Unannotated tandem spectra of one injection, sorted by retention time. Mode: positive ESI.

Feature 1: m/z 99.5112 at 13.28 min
78.9987	212
79.9953	188
86.9053	36
88.0030	833
89.0021	240
90.0010	114
91.0068	43
92.9481	46
93.0010	82
93.9950	76
97.0086	999
98.0051	207

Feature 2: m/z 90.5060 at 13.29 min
78.9973	269
83.9951	61
86.9885	27
87.0034	124
88.0030	999
89.0012	142

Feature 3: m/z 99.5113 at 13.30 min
78.9975	151
83.9960	217
84.9927	75
86.9991	82
88.0033	971
89.0028	170
91.0075	84
92.9431	136
93.9980	125
96.0067	112
97.0094	999
98.0072	75

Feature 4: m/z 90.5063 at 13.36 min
77.9977	308
78.9980	195
79.0179	67
79.9961	50
82.9980	40
83.9944	29
87.0032	999
87.0742	22
88.0033	451

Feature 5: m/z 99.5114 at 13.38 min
77.9991	285
78.9991	152
79.0117	97
79.9969	126
80.9954	39
82.9922	97
87.0030	844
88.0034	957
88.0247	78
88.9998	84
90.9460	87
91.9981	133
93.0014	39
96.0082	268
97.0087	999
97.9980	378

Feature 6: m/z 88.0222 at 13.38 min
76.9983	689
77.9959	999
78.9984	445
82.9966	418
86.0056	999

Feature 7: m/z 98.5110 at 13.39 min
77.9980	622
78.9978	472
82.0147	73
85.9997	146
87.0033	725
88.0039	999
89.0017	47
89.9532	107
90.0097	172
96.0091	613
96.9797	137
97.0082	746

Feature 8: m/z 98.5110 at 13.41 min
77.9983	343
78.9978	73
79.0130	94
79.9953	108
82.9960	83
83.9968	118
87.0042	999
88.0026	198
88.9996	108
95.0141	160
96.0076	316
97.0091	815

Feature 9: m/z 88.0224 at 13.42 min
77.9969	809
86.0069	999

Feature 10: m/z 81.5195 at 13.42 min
78.9206	23
79.0173	999

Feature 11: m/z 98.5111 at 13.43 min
77.9987	358
81.9583	97
83.9950	158
87.0029	999
88.0036	498
89.9623	51
90.9667	43
95.0117	58
96.0105	158
96.0601	43
97.0096	272

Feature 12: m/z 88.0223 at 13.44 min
76.9987	521
77.9980	999
86.0049	222

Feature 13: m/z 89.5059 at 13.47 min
76.9994	38
77.9975	331
82.9961	60
86.0062	76
87.0028	999
88.0026	34

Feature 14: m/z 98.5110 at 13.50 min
77.9982	326
81.9604	40
82.9955	277
86.0039	156
87.0034	999
88.0028	190
89.0024	62
90.0090	80
90.9452	91
94.0051	40
95.0105	118
96.0094	914
97.0084	183

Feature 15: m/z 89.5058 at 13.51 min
77.0011	33
77.9979	353
82.9951	60
86.0052	80
87.0031	999

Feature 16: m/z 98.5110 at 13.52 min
77.9982	475
78.9959	46
86.0058	36
87.0032	999
88.0019	243
88.0186	51
89.9382	29
89.9630	49
90.0001	67
90.9440	41
95.0292	55
96.0081	181
97.0044	118

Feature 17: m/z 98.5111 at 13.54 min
76.9989	42
77.9973	277
78.9982	35
82.0014	41
86.0050	142
87.0024	999
87.0269	51
88.0014	99
88.9867	36
89.0097	36
90.9485	41
92.9998	43
96.0091	246
97.0058	39

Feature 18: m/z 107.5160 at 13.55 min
84.0139	740
86.0048	999
87.0017	629
97.9498	574
104.0226	518

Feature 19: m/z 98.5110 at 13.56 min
77.9992	232
78.9982	78
79.9983	28
82.9386	25
82.9778	68
82.9963	123
87.0035	999
88.0010	100
88.0948	27
88.9488	37
89.0022	42
89.9958	51
90.0069	82
91.9480	34
93.0025	38
96.0076	518
97.0087	180

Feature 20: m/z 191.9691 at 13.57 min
97.9672	242
107.9288	242
128.9841	116
130.9317	121
132.9592	218
133.9264	149
142.9270	121
142.9530	209
148.9676	125
149.0028	149
149.0700	121
149.9393	205
149.9586	265
150.9353	999
150.9603	125
152.9315	107
159.0463	153
161.0586	107
167.9236	139
167.9465	200
168.9467	460
170.0123	153
172.9513	149
173.9628	372
174.9648	186
181.0062	112
186.0060	149
191.9705	483

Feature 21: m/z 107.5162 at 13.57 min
75.0091	422
77.9983	955
84.0123	377
86.0038	999
87.0034	433
89.0803	344
91.0752	144
96.0098	389
97.9916	400
98.0143	333
98.9461	178

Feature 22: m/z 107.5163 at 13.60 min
86.0052	263
87.0037	307
93.0187	999
97.9496	220
97.9860	187

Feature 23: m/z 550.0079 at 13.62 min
115.9579	436
128.9486	32
133.9681	107
166.9399	44
211.0323	38
228.9107	41
247.9318	55
273.8242	30
314.7037	50
331.9846	29
339.9540	27
340.7361	31
390.4730	31
465.2431	44
470.9839	49
479.8745	32
500.3685	36
502.4392	36
517.9276	40
517.9930	43
525.9905	45
526.4925	45
526.9908	999
527.4897	459
527.9936	94
536.2585	30
537.4995	47
538.5059	74

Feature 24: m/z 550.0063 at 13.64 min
95.0129	42
113.9614	65
115.9576	347
133.9692	97
166.0172	37
228.9075	40
229.9205	47
238.9556	46
247.9340	47
335.8564	33
382.8075	34
387.7997	35
450.8907	41
453.9463	48
470.9830	50
490.3836	34
509.9949	52
520.7814	37
525.9986	65
526.4930	44
526.9934	999
527.4892	97
527.9934	174
528.4817	43
537.5075	44
538.5018	45
543.3766	33
543.9515	35

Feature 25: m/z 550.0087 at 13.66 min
115.9573	159
133.9690	52
166.9381	24
319.9352	31
341.9395	22
441.5112	20
470.1668	32
517.9899	43
518.1882	26
525.9324	22
525.9899	86
526.4923	52
526.9023	26
526.9928	999
527.4279	22
527.4921	120
528.0029	33
528.9930	30
538.5005	76
539.0035	34
539.5041	24

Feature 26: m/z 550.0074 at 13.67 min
95.0119	29
113.9634	26
115.9593	322
116.9575	25
133.9698	72
151.9828	22
166.9347	31
229.9304	36
247.9352	36
250.9022	26
266.9366	23
386.0462	22
452.8774	28
470.9817	43
476.5633	26
478.3900	23
485.4632	27
505.8420	23
526.0009	43
526.5037	50
526.9937	999
527.4999	70
527.9938	95
528.4951	26
528.9719	29
537.0034	29
538.5035	88
545.9600	35

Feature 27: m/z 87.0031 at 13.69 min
75.0064	757
81.9232	424
84.0423	454
87.0003	999

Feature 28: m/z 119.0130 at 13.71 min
79.9387	82
87.0009	71
88.0007	55
89.8717	161
90.9436	94
94.0096	43
94.9456	55
97.9477	90
98.0123	263
99.0085	157
99.9573	74
104.9354	94
107.0130	227
108.0139	999
110.9588	86
113.9597	172
114.9605	51
119.0128	161

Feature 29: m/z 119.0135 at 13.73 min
76.9347	73
90.9465	61
93.0671	121
94.0117	109
94.9413	166
96.0070	222
99.0099	121
107.0160	247
108.0131	999
108.9071	137
108.9974	117
109.0186	170
110.9873	162
111.9636	85
112.9776	77
113.9612	307
119.0095	121

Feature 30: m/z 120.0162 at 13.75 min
87.0045	102
90.9027	158
97.9544	102
98.9288	98
99.0091	222
100.0004	137
101.9552	102
105.0134	193
107.9458	130
108.0145	999
108.9635	106
108.9943	74
111.9407	91
111.9670	422
112.9760	299
113.9446	77
113.9622	211
114.9750	88
117.0127	88
118.0195	95

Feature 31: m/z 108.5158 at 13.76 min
77.0006	191
77.9977	858
81.9995	57
82.9950	156
86.0059	377
87.0033	999
88.0036	27
90.9453	35
95.0101	106
96.0088	315
96.9979	21
97.9529	22
98.0163	98
99.9473	70
100.0014	23
106.0134	28

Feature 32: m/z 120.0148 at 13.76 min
89.9596	39
102.0533	77
107.9435	127
108.0128	999
110.0074	66
110.9846	58
111.9679	226
112.9801	193
113.9618	420
114.9785	63
117.0121	83
118.0127	177

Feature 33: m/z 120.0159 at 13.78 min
87.0150	88
89.9632	88
96.9281	53
97.0299	64
98.9908	51
99.0083	300
99.9466	43
108.0137	999
109.0112	176
109.8733	27
110.9844	64
111.9682	107
112.9532	53
112.9772	137
113.9618	174
114.9586	57
118.0263	31

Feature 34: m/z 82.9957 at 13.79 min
75.4927	386
77.9968	999
79.0170	363
79.5199	295

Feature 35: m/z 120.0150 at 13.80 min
90.9029	43
97.0094	45
97.9536	101
97.9678	68
99.0095	220
99.9984	27
100.0184	88
107.0159	84
108.0139	999
109.0099	175
111.9676	265
112.9809	113
113.0082	39
113.9606	154
114.9800	45
116.9723	43
117.0142	66

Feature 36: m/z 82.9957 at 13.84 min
77.9962	999
79.0152	324
82.9961	237

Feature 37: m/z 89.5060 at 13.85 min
77.0000	30
77.9981	357
82.9950	97
86.0052	91
87.0031	999

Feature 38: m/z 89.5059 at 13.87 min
77.0000	28
77.9980	331
82.9957	89
86.0056	93
87.0033	999

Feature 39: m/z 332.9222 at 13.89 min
174.8765	139
186.8747	420
187.8826	252
204.8864	374
208.8763	168
214.8826	172
215.9142	139
230.9042	201
231.9009	164
236.8768	256
244.9167	147
245.8957	143
250.8531	269
254.8875	500
255.9997	139
265.9056	155
267.8926	172
281.9084	227
282.9156	193
286.8733	189
290.8797	143
290.9150	164
291.8973	353
292.8734	273
292.9077	277
308.8967	319
309.9070	999
321.8872	176

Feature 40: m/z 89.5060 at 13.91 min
77.9982	389
82.9957	98
86.0058	103
87.0032	999

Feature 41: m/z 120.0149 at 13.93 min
76.9332	75
79.0533	33
85.9422	68
91.9994	65
94.9984	70
96.0098	77
97.9512	61
98.9834	63
99.0094	145
100.0154	61
108.0129	999
108.0905	61
109.0132	133
109.8787	28
111.9656	131
112.9777	283
113.9627	119
114.9781	47
116.9613	33
118.0135	152

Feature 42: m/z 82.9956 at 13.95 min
76.5156	368
77.0107	436
77.9976	999
78.4905	253

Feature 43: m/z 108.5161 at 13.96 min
77.0003	133
77.9983	452
81.9976	63
82.9945	56
86.0049	278
87.0035	999
87.9723	21
89.0051	22
89.9595	21
90.9449	45
95.0108	28
96.0076	253
96.9996	41
97.9488	43
98.0142	124
99.0108	45
99.9464	56
105.0114	81
106.0079	21

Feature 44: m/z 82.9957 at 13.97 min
76.9732	89
77.9972	999
82.9967	281

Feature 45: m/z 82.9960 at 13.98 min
77.9981	999
79.0160	445
80.0151	257
82.9957	425

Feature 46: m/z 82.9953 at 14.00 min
75.4994	195
76.5138	143
77.9988	999
79.0171	214
79.5199	460
82.9981	616

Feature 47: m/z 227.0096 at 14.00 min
84.9584	114
98.9747	406
113.9635	588
115.9628	292
116.9852	242
117.9780	183
123.9817	114
125.9817	203
139.9989	579
142.9629	109
143.9585	198
143.9920	129
157.9879	267
158.0099	999
169.9846	153
175.9980	114
181.0015	109
181.0299	252
184.9877	376
185.9865	500
186.0441	213
186.9782	109
200.8761	143
200.9812	168
204.0098	153
215.9330	129
224.9476	178
227.0070	109

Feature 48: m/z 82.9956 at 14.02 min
77.9983	999
79.0161	162
80.9699	157

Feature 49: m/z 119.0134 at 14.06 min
85.9438	717
99.0081	492
103.9449	366
107.0055	605
108.0135	999
112.9785	703
113.9611	394
117.0137	957

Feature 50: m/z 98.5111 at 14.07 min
77.9986	218
79.0003	37
81.9999	37
83.9938	44
86.0036	102
87.0030	999
87.0806	24
87.9661	24
89.9603	26
90.9479	118
96.0085	268
97.0019	51

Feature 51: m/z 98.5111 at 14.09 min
76.9991	39
77.9961	403
80.0013	60
82.9949	116
86.0048	48
87.0035	999
90.9504	68
95.8691	47
96.0085	389
96.9961	56

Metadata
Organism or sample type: Mus musculus
Mass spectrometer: maXis
Study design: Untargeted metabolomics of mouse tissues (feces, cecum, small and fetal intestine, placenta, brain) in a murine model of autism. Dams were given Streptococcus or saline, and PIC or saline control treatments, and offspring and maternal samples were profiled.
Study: CalTech murine model autism study
